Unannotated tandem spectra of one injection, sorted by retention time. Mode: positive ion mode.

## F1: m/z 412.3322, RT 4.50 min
strong (>30%): 114.089 149.133 161.132 269.191 270.194 394.310 395.306
medium (5-30%): 118.089 121.064 135.112 159.115 173.131 242.076 273.215

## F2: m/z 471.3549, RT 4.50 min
strong (>30%): 177.163 187.147 201.164 255.210 273.221 414.333
medium (5-30%): 145.102 147.120 161.131 175.148 189.162 205.158 396.322 407.333

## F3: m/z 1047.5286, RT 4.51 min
strong (>30%): 429.300
medium (5-30%): 144.066 145.053 155.072 204.086 217.081 274.097 295.105 315.233 411.286 430.301 431.303 591.345 592.368

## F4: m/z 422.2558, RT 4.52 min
strong (>30%): 130.064 168.102 180.102
medium (5-30%): 108.081 131.067 150.092 181.104 293.185
weak (<5%): 126.089 233.165 275.176 295.141

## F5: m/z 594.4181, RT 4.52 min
strong (>30%): 304.140 306.154
medium (5-30%): 82.064 91.054 107.083 135.116 144.102 149.133 180.102 246.132 305.139 307.149 345.188 470.260

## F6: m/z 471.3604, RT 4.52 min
strong (>30%): 161.132 273.222 414.336
medium (5-30%): 107.084 133.101 145.097 147.118 149.096 163.109 175.149 255.210 385.311 396.332 456.350

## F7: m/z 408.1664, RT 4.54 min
strong (>30%): 263.081
medium (5-30%): 206.083 264.087 281.093 309.088
weak (<5%): 207.091 235.086 247.086 282.098 291.076 310.091 339.219 362.150

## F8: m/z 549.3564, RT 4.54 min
strong (>30%): 257.165 285.160 299.179 300.184 424.260 425.263
medium (5-30%): 245.162 258.171 301.187 303.156 423.248 426.268 547.316 547.357

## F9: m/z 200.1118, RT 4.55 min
strong (>30%): 109.052
medium (5-30%): 106.066 107.073 108.044 110.056 156.083 185.075
weak (<5%): 128.062 154.064 166.080 182.094

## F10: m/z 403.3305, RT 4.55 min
strong (>30%): 400.357 401.359
medium (5-30%): 131.084 143.083 145.099 159.115 171.116 199.148 215.180 227.182 239.175 253.193 339.222 385.306

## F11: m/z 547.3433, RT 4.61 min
strong (>30%): 255.149 422.244 423.247
medium (5-30%): 256.152
weak (<5%): 271.145 362.223 424.251

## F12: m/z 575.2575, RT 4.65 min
strong (>30%): 330.098 450.155
medium (5-30%): 166.087 312.089 331.104 451.162 452.158 455.181
weak (<5%): 126.090 192.102 271.085 306.125 430.209 573.280

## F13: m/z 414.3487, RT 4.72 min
strong (>30%): 161.132 271.206 396.326
medium (5-30%): 114.090 124.111 126.127 149.132 162.134 253.193 255.212 272.209 273.221 397.327 398.341

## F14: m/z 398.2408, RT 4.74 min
strong (>30%): 257.211
medium (5-30%): 115.954 133.972 183.169 226.216 227.223 239.183 258.215 331.962 337.207 339.218
weak (<5%): 116.106 151.040 355.966

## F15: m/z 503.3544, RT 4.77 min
strong (>30%): 255.186 256.192
medium (5-30%): 257.197 378.252 379.259 380.269 381.275 382.284 503.360
weak (<5%): 182.113 257.166 299.149 383.281 501.302

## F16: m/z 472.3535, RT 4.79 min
strong (>30%): 271.206 412.321
medium (5-30%): 121.104 149.096 161.132 162.132 173.133 253.193 272.211 383.295 394.307 395.314 413.324 454.333

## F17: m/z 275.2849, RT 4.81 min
strong (>30%): 106.084 256.262
medium (5-30%): 88.075 102.090 212.238 230.250 257.268
weak (<5%): 102.053 105.073 217.930 259.082 260.070

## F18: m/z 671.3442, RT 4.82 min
strong (>30%): 365.100 509.273 510.265 602.018
medium (5-30%): 129.101 137.105 197.124 268.088 289.137 335.104 669.429

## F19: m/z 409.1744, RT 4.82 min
strong (>30%): 112.047 201.164 339.217
medium (5-30%): 106.073 128.060 193.099 319.202

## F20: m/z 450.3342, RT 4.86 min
strong (>30%): 147.117 149.130 158.081 159.115 161.131 175.148 201.164 213.164 215.179 321.258 339.269 414.302
medium (5-30%): 177.128 340.274

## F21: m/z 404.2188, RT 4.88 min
strong (>30%): 105.069 121.064
medium (5-30%): 93.069 99.043 106.069 122.068 129.054 147.063 339.221 401.363
weak (<5%): 119.048 119.081 150.955 337.204

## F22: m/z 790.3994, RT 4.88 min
strong (>30%): 105.070 387.179 409.163
medium (5-30%): 121.065 129.056 147.065 267.122 268.120 388.189 409.108 410.171
weak (<5%): 145.060 298.153 405.217

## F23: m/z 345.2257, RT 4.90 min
strong (>30%): 284.200 285.198
medium (5-30%): 119.082 146.058 147.059 161.071 172.040 184.075 185.063 201.068 206.067 216.063 219.078 286.199

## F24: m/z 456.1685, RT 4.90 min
strong (>30%): 263.081
medium (5-30%): 215.179 264.087 281.090 309.090 399.323 400.331
weak (<5%): 109.098 145.100 151.114 177.064 180.100 282.098 291.085

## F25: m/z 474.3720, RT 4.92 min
strong (>30%): 149.095 255.211 271.207 273.220 385.311 414.339 415.341
medium (5-30%): 159.118 161.133 163.109 274.223 396.326 412.318 456.349

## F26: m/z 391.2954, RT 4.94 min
strong (>30%): 201.163 215.180 327.268
medium (5-30%): 145.100 147.117 159.115 161.132 199.148 213.164 216.181 261.185 309.257 337.252 355.263

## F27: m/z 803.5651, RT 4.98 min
strong (>30%): 413.265
medium (5-30%): 180.098 183.122 223.121 311.158 361.182 409.162 410.164 411.251 414.275 489.243 622.024 801.359

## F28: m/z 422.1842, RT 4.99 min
strong (>30%): 263.081 281.092
medium (5-30%): 206.084 207.092 264.082 282.098 291.075 309.084
weak (<5%): 107.084 133.103 199.148 240.145 265.089 404.166

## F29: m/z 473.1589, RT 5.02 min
strong (>30%): 121.100 135.114 151.078 187.149 208.065 216.124 236.090 339.160 341.105 361.138 362.134 445.122 454.293 471.319

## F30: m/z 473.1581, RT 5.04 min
strong (>30%): 137.055 175.146 361.139 397.278
medium (5-30%): 133.101 149.099 165.093 170.104 187.155 342.060 371.086 415.091 445.114 446.108

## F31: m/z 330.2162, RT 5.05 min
strong (>30%): 328.321
medium (5-30%): 95.080 112.071 123.043 131.049 145.064 149.060 157.067 163.072 175.036 185.062 186.222 188.165 243.069

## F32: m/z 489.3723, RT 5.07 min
strong (>30%): 189.164 201.164 205.160 219.173 407.331
medium (5-30%): 107.085 163.110 175.150 177.165 187.147 191.177 207.174 408.336 425.343

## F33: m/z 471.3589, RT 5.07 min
strong (>30%): 161.133 175.147 189.162 201.164 205.157
medium (5-30%): 109.099 119.084 121.100 145.100 159.114 187.147 203.178 219.177 407.331

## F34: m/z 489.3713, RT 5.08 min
strong (>30%): 177.162 187.147 189.164 201.163 205.158 219.174 407.334
medium (5-30%): 161.132 175.147 190.166 191.178 203.178 207.174 425.338

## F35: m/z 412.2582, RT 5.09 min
strong (>30%): 136.057 155.011 161.136 170.099 237.105 240.224 251.085 271.228 287.055 331.219 397.302 410.264
medium (5-30%): 108.082 291.162

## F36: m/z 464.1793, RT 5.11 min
strong (>30%): 255.118 256.123 270.136 271.145 282.137 296.153 386.181
medium (5-30%): 176.128 201.084 242.104 254.111 257.135 297.154 298.137

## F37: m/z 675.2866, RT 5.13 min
strong (>30%): 644.251 660.247 661.240
medium (5-30%): 253.139 283.145 555.190 556.203 557.201 573.207 617.228 643.241 645.251 646.237 662.239

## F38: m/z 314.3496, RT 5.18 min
strong (>30%): 174.185 186.221
medium (5-30%): 97.989 110.074 156.170 175.190 176.120 187.224 201.161 257.226

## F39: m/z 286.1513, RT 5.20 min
strong (>30%): 201.054
medium (5-30%): 115.053 135.043 143.048 171.044 173.060 202.059
weak (<5%): 116.056 151.098 159.044 172.046

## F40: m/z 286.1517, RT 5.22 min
strong (>30%): 201.054
medium (5-30%): 115.053 135.043 143.048 159.044 171.044 173.059 202.058
weak (<5%): 144.052 151.098 172.048

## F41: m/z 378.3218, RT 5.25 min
strong (>30%): 305.295 332.307
medium (5-30%): 95.058 110.071 115.960 122.070 209.126 275.170 292.199 302.191 306.297 333.308 334.324 376.258

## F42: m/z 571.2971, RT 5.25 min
strong (>30%): 201.055 286.143
medium (5-30%): 202.057 287.148
weak (<5%): 93.069 95.051 149.140 188.150 253.151 288.152 359.186 529.192 547.258 569.325

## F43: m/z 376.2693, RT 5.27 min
strong (>30%): 209.128 218.129 275.175 292.202 293.187 302.186
medium (5-30%): 208.145 210.128 219.112 276.179 294.190 303.188 305.295 358.247

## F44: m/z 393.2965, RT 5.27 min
strong (>30%): 376.259
medium (5-30%): 209.129 292.199 293.186 302.187 303.188 377.261
weak (<5%): 210.108 218.129 219.116 275.171 378.269

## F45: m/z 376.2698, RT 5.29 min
strong (>30%): 209.128 275.175 292.202 293.188 302.186
medium (5-30%): 126.056 208.144 218.128 219.116 276.180 294.191 303.189 357.276 358.250

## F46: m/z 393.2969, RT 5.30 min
strong (>30%): 376.259
medium (5-30%): 209.127 292.204 293.185 302.185 377.261
weak (<5%): 275.167 303.190 358.248

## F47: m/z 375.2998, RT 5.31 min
strong (>30%): 121.101 147.116 149.131 161.130 201.163 208.143 209.129 218.129 275.176 292.201 293.187 302.186 357.281
medium (5-30%): 175.145

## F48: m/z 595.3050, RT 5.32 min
strong (>30%): 308.126 335.258
medium (5-30%): 121.101 309.128 336.261
weak (<5%): 98.982 105.069 107.086 119.088 123.113 136.119 145.101 161.137 163.138

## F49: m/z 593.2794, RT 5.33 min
strong (>30%): 308.126
medium (5-30%): 309.127 335.257

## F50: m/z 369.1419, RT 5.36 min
strong (>30%): 145.028 177.054
medium (5-30%): 117.033 136.053 146.030 149.060 175.077 178.059 221.062 225.090 253.088 285.112
weak (<5%): 161.059 219.064

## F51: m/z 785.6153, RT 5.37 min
strong (>30%): 357.279
medium (5-30%): 339.269 340.273 358.282 375.290 415.278
weak (<5%): 161.133 195.140 221.153 247.169 321.255 326.251 391.114 416.290

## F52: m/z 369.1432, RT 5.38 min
strong (>30%): 145.028 177.054
medium (5-30%): 117.032 137.061 146.032 149.061 161.057 178.058 219.064 225.092 253.086 280.300 285.111 350.316

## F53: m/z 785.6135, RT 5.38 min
strong (>30%): 357.279
medium (5-30%): 135.118 203.178 339.269 358.284 359.282 375.289 391.110 415.282 416.288
weak (<5%): 235.166 243.170 340.276 373.272

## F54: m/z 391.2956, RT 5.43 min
strong (>30%): 145.100 199.147 309.257 355.262
medium (5-30%): 119.085 149.132 159.116 187.148 201.164 213.164 215.178 227.180 310.262 337.252

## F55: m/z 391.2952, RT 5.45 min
strong (>30%): 145.100 199.148 309.258 355.263
medium (5-30%): 147.116 149.132 159.116 161.132 201.163 213.163 215.179 227.179 310.261 337.253

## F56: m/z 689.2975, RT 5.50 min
strong (>30%): 644.247 657.247 658.264 659.270 660.258 671.261 672.266
medium (5-30%): 121.066 557.196 581.998 602.045 631.221 639.001 643.242

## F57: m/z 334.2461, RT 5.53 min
strong (>30%): 86.095 112.076 123.043 224.199
medium (5-30%): 108.057 124.046 149.062 163.075 178.977 311.190

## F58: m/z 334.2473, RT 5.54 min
strong (>30%): 86.095 123.042
medium (5-30%): 86.073 87.097 95.087 112.076 124.046 137.059 149.062 154.121 163.075 224.199 225.206
weak (<5%): 96.090

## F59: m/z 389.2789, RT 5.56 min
strong (>30%): 145.100 147.116 199.148 211.148 213.164 325.252
medium (5-30%): 159.116 161.131 197.132 215.179 307.242 326.255 335.239 353.248

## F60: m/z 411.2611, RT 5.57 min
strong (>30%): 104.069 105.071 109.066 111.044 145.100 147.116 159.119 163.105 167.093 173.143 239.088 283.190 326.215 395.286

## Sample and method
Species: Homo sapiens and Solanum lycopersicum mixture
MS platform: maXis
Extract: 70/30 methanol/water, SPE Oasis HLB
Serum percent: 20
Material: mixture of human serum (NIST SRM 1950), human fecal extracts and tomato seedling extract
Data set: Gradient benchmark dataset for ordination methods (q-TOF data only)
